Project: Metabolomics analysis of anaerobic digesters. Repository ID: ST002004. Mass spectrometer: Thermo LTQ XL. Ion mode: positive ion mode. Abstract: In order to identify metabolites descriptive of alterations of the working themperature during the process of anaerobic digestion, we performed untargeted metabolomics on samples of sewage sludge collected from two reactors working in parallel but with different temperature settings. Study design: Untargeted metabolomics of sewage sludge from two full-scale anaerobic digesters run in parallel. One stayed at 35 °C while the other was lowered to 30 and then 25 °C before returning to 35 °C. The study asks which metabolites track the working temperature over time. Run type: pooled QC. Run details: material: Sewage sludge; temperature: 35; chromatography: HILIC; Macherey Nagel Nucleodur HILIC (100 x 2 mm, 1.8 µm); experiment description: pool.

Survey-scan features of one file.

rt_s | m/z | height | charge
1352 | 60.044 | 3.8e5 | -
1352 | 104.107 | 1.0e4 | -
1353 | 178.125 | 2.4e4 | -
1353 | 286.121 | 1.7e4 | -
1353 | 325.073 | 1.2e4 | -
1355 | 64.015 | 2.7e5 | -
1356 | 406.202 | 9.8e3 | -
1357 | 123.091 | 3.6e5 | -
1357 | 112.895 | 2.4e4 | -
1357 | 167.110 | 1.1e4 | -
1357 | 166.116 | 8.4e3 | -
1359 | 59.061 | 2.3e4 | -
1359 | 268.097 | 2.1e4 | -
1360 | 165.109 | 3.2e5 | -
1360 | 286.108 | 1.8e4 | -
1361 | 114.091 | 1.6e4 | -
1361 | 286.125 | 7.6e3 | -
1362 | 146.094 | 1.5e4 | -
1362 | 609.175 | 7.5e3 | -
1363 | 60.044 | 4.0e5 | -
1363 | 164.119 | 1.9e4 | -
1363 | 164.127 | 1.1e4 | -
1363 | 104.992 | 1.0e4 | -
1363 | 131.162 | 8.1e3 | -
1364 | 64.015 | 2.9e5 | -
1365 | 81.987 | 2.7e4 | -
1367 | 263.178 | 9.3e3 | -
1367 | 507.328 | 8.7e3 | -
1368 | 326.068 | 1.1e4 | -
1369 | 224.128 | 8.8e3 | -
1370 | 64.015 | 2.8e5 | -
1370 | 164.140 | 1.7e4 | -
1370 | 77.071 | 1.0e4 | -
1371 | 112.896 | 1.8e4 | -
1371 | 123.091 | 3.3e5 | -
1374 | 286.106 | 1.4e4 | -
1375 | 286.122 | 9.3e3 | -
1375 | 247.209 | 8.2e3 | -
1377 | 60.044 | 3.9e5 | -
1377 | 59.061 | 1.7e4 | -
1378 | 289.113 | 7.9e3 | -
1380 | 60.044 | 3.6e5 | -
1381 | 64.015 | 2.9e5 | -
1381 | 165.109 | 2.9e5 | -
1381 | 482.404 | 9.6e3 | -
1381 | 81.044 | 8.8e3 | -
1382 | 60.044 | 3.9e5 | -
1382 | 56.049 | 8.5e3 | -
1382 | 146.980 | 8.0e3 | -
1384 | 150.094 | 1.4e4 | -
1385 | 382.028 | 1.3e4 | -
1385 | 326.067 | 1.2e4 | -
1385 | 124.095 | 1.1e4 | -
1385 | 124.086 | 8.4e3 | -
1387 | 268.097 | 1.8e4 | -
1387 | 325.072 | 1.1e4 | -
1388 | 60.044 | 3.6e5 | -
1390 | 64.015 | 2.5e5 | -
1390 | 150.094 | 9.0e3 | -
1390 | 286.107 | 1.5e4 | -
1390 | 204.994 | 9.2e3 | -
1391 | 459.350 | 7.9e3 | -
1392 | 81.987 | 1.8e4 | -
1392 | 164.121 | 1.6e4 | -
1392 | 325.073 | 1.4e4 | -
1392 | 224.128 | 9.0e3 | -
1393 | 287.116 | 9.9e4 | -
1395 | 60.044 | 3.7e5 | -
1395 | 164.113 | 7.4e4 | -
1395 | 286.108 | 1.6e4 | -
1396 | 178.125 | 1.5e4 | -
1396 | 195.122 | 8.5e3 | -
1397 | 286.118 | 2.9e4 | -
1397 | 146.980 | 8.8e3 | -
1397 | 609.174 | 7.6e3 | -
1398 | 378.321 | 8.3e3 | -
1399 | 123.091 | 3.0e5 | -
1399 | 328.320 | 7.8e3 | -
1401 | 164.122 | 8.4e3 | -
1403 | 325.073 | 1.4e4 | -
1403 | 146.094 | 1.1e4 | -
1404 | 105.042 | 1.0e4 | -
1406 | 60.044 | 3.0e5 | -
1406 | 268.098 | 7.9e3 | -
1407 | 165.109 | 2.5e5 | -
1407 | 164.106 | 6.5e4 | -
1409 | 286.122 | 1.1e4 | -
1409 | 151.096 | 8.9e3 | -
1410 | 81.987 | 2.3e4 | -
1410 | 326.068 | 1.1e4 | -
1410 | 60.044 | 3.7e5 | 1
1411 | 64.015 | 2.8e5 | -
1411 | 287.116 | 8.1e4 | -
1411 | 268.103 | 1.2e4 | -
1411 | 372.347 | 1.2e4 | -
1412 | 146.093 | 1.5e4 | -
1412 | 77.071 | 9.7e3 | -
1413 | 178.125 | 1.7e4 | -
1414 | 507.328 | 8.8e3 | -
1414 | 391.224 | 7.6e3 | -
1415 | 155.087 | 1.2e4 | -
1415 | 326.066 | 9.9e3 | -
1417 | 123.091 | 2.7e5 | -
1417 | 399.999 | 8.8e3 | -
1418 | 60.044 | 4.0e5 | -
1418 | 286.120 | 2.7e4 | -
1418 | 164.140 | 1.3e4 | -
1418 | 81.044 | 8.8e3 | -
1418 | 503.376 | 8.7e3 | -
1419 | 165.109 | 2.1e5 | -
1419 | 199.039 | 1.3e4 | -
1420 | 79.989 | 4.1e5 | -
1420 | 268.097 | 1.4e4 | -
1420 | 164.095 | 8.5e3 | -
1420 | 455.348 | 1.1e4 | -
1421 | 325.072 | 1.5e4 | -
1423 | 104.992 | 1.2e4 | -
1424 | 120.966 | 1.4e4 | -
1424 | 267.171 | 8.8e3 | -
1424 | 104.107 | 8.6e3 | -
1425 | 112.895 | 2.6e4 | -
1427 | 546.398 | 1.2e4 | -
1427 | 526.429 | 1.1e4 | -
1428 | 60.044 | 3.6e5 | -
1428 | 268.097 | 1.7e4 | -
1428 | 164.079 | 1.3e4 | -
1428 | 164.140 | 1.2e4 | -
1430 | 124.095 | 1.1e4 | -
1430 | 201.026 | 8.5e3 | -
1431 | 287.116 | 8.0e4 | -
1431 | 164.122 | 1.0e4 | -
1431 | 247.209 | 7.5e3 | -
1432 | 64.015 | 2.6e5 | -
1432 | 326.066 | 1.1e4 | -
1432 | 151.096 | 9.3e3 | -
1432 | 164.125 | 8.6e3 | -
1433 | 123.091 | 2.4e5 | 1
1434 | 204.141 | 7.8e3 | -
1435 | 164.120 | 1.4e4 | -
1435 | 164.100 | 1.2e4 | -
1436 | 286.108 | 1.1e4 | -
1437 | 81.987 | 2.2e4 | -
1439 | 123.091 | 2.3e5 | -
1440 | 60.044 | 3.8e5 | 1
1440 | 263.178 | 9.7e3 | -
1440 | 224.128 | 9.6e3 | -
1441 | 195.122 | 8.4e3 | -
1442 | 64.015 | 2.7e5 | -
1442 | 287.116 | 8.8e4 | -
1442 | 81.044 | 8.8e3 | -
1443 | 164.140 | 8.0e3 | -
1444 | 104.992 | 1.0e4 | -
1444 | 105.042 | 9.9e3 | -
1444 | 60.057 | 8.4e3 | -
1447 | 146.094 | 1.2e4 | -
1448 | 449.216 | 1.2e4 | -
1450 | 165.109 | 1.8e5 | -
1450 | 60.044 | 3.4e5 | -
1450 | 64.015 | 2.6e5 | 1
1450 | 222.163 | 1.2e4 | -
1451 | 286.119 | 2.0e4 | -
1451 | 95.024 | 8.2e3 | -
1452 | 372.347 | 1.0e4 | -
1453 | 60.044 | 3.5e5 | -
1454 | 105.042 | 8.2e3 | -
1455 | 124.095 | 9.5e3 | -
1457 | 326.067 | 1.2e4 | -
1457 | 207.159 | 8.4e3 | -
1460 | 81.987 | 1.4e4 | -
1460 | 81.044 | 1.1e4 | -
1461 | 118.086 | 1.0e5 | -
1461 | 112.895 | 2.1e4 | -
1462 | 268.097 | 1.2e4 | -
1465 | 79.989 | 4.1e5 | -
1465 | 60.044 | 3.9e5 | -
1465 | 64.015 | 2.5e5 | -
1470 | 178.125 | 1.3e4 | -
1471 | 104.992 | 9.0e3 | -
1471 | 82.052 | 8.8e3 | -
1473 | 88.075 | 1.0e5 | -
1474 | 64.015 | 2.5e5 | -
1477 | 96.921 | 1.7e4 | -
1477 | 164.115 | 1.1e4 | -
1477 | 124.087 | 7.8e3 | -
1478 | 81.044 | 9.0e3 | -
1479 | 60.044 | 3.1e5 | -
1480 | 79.989 | 3.9e5 | -
1482 | 350.326 | 8.1e3 | -
1483 | 105.042 | 1.0e4 | -
1486 | 60.044 | 3.2e5 | -
1491 | 60.044 | 3.0e5 | -
1491 | 120.966 | 1.2e4 | -
1493 | 79.989 | 4.1e5 | -
1493 | 325.071 | 1.6e4 | -
1495 | 64.015 | 2.6e5 | -
1497 | 79.989 | 3.7e5 | -
